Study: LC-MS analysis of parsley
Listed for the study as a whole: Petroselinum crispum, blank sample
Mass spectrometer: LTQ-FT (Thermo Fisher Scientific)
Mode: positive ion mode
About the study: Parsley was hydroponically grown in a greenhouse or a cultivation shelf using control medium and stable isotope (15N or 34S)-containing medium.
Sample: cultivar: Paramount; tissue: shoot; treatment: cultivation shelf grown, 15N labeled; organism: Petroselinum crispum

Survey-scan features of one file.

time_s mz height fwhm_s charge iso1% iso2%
675 460.7534 6.7e4 37 - - -
675 425.3115 6.2e4 27 - - -
675 516.7496 6.1e4 12 - - -
675 717.6189 5.4e4 11 - - -
675 713.6348 4.6e4 23 - - -
675 1056.4621 3.9e4 18 - - -
676 808.5460 1.1e5 8 - - -
676 868.5698 7.0e4 11 - - -
676 448.7621 6.3e4 11 - - -
676 720.6135 6.3e4 8 - - -
676 888.5396 5.9e4 12 - - -
676 702.6445 5.4e4 12 - - -
676 786.6057 5.1e4 11 - - -
676 952.5301 5.1e4 12 - - -
676 969.5029 4.5e4 12 - - -
676 719.6203 4.4e4 8 - - -
676 480.1725 3.8e4 52 - - -
676 844.5597 3.6e4 11 - - -
677 680.6625 1.2e5 14 - - -
677 258.8571 1.0e5 8 - - -
677 510.7415 9.8e4 11 - - -
677 890.5087 9.4e4 10 - - -
677 806.5490 8.7e4 10 - - -
677 616.6848 8.5e4 14 - - -
677 550.6954 8.1e4 12 - - -
677 858.5198 7.4e4 7 - - -
677 460.7435 7.3e4 42 - - -
677 738.5999 7.3e4 7 - - -
677 394.9306 7.0e4 19 - - -
677 591.6769 6.1e4 7 - - -
677 668.6577 5.9e4 7 - - -
677 1022.4739 5.8e4 7 - - -
677 434.7441 5.1e4 7 - - -
677 974.4717 4.7e4 7 - - -
677 938.5111 4.6e4 8 - - -
677 512.7397 4.2e4 10 - - -
677 652.6407 3.7e4 6 - - -
677 1104.4394 3.4e4 12 - - -
679 432.7460 1.2e5 8 - - -
679 770.5892 1.2e5 8 - - -
679 820.5631 1.1e5 8 - - -
679 648.6725 1.1e5 8 - - -
679 736.6017 9.9e4 7 - - -
679 394.7895 9.7e4 7 - - -
679 296.8132 9.3e4 8 - - -
679 852.5536 8.9e4 8 - - -
679 518.7053 8.3e4 7 - - -
679 600.6689 7.4e4 8 - - -
679 860.5181 6.7e4 6 - - -
679 854.5519 6.5e4 11 - - -
679 822.5620 6.0e4 6 - - -
679 426.7800 5.9e4 11 - - -
679 1020.4774 5.7e4 8 - - -
679 562.7131 5.4e4 8 - - -
679 652.6829 5.2e4 7 - - -
679 212.8511 5.2e4 11 - - -
679 804.5640 5.0e4 6 - - -
679 758.6011 4.5e4 11 - - -
679 874.5350 4.4e4 7 - - -
679 1058.4313 4.4e4 7 - - -
679 602.6668 3.9e4 6 - - -
679 930.5078 3.8e4 6 - - -
679 988.4857 3.7e4 7 - - -
679 790.5736 3.6e4 6 - - -
679 327.5626 3.5e4 19 - - -
679 1123.2139 3.5e4 14 - - -
680 212.8519 9.4e4 8 - - -
680 382.7726 9.1e4 12 - - -
680 892.5064 8.1e4 10 - - -
680 684.6727 7.5e4 16 - - -
680 600.7108 6.6e4 14 - - -
680 1060.4302 6.3e4 10 - - -
680 762.6249 6.2e4 16 - - -
680 344.8168 5.8e4 11 - - -
680 843.5608 5.6e4 8 - - -
680 936.5157 5.1e4 10 - - -
680 432.7882 4.5e4 8 - - -
680 532.7236 4.4e4 11 - - -
680 670.6547 4.2e4 7 - - -
680 846.5430 4.0e4 8 - - -
681 634.6571 1.3e5 12 - - -
681 1052.4663 1.1e5 19 - - -
681 700.6460 8.6e4 12 - - -
681 784.6077 7.5e4 12 - - -
681 675.6388 7.5e4 8 - - -
681 614.3018 7.4e4 10 - - -
681 502.6186 6.0e4 7 - - -
681 870.5688 5.9e4 15 - - -
681 927.5216 5.2e4 11 - - -
681 686.6703 5.1e4 12 - - -
681 976.4694 4.8e4 7 - - -
681 764.6234 4.8e4 14 - - -
681 846.5871 4.5e4 14 - - -
681 720.6160 4.4e4 11 - - -
681 425.2957 4.0e4 7 - - -
681 1036.4936 3.7e4 14 - - -
683 789.8266 1.1e5 14 - - -
683 1054.4641 9.4e4 15 - - -
683 630.6745 8.7e4 9 1 49 -
683 672.6565 7.5e4 11 - - -
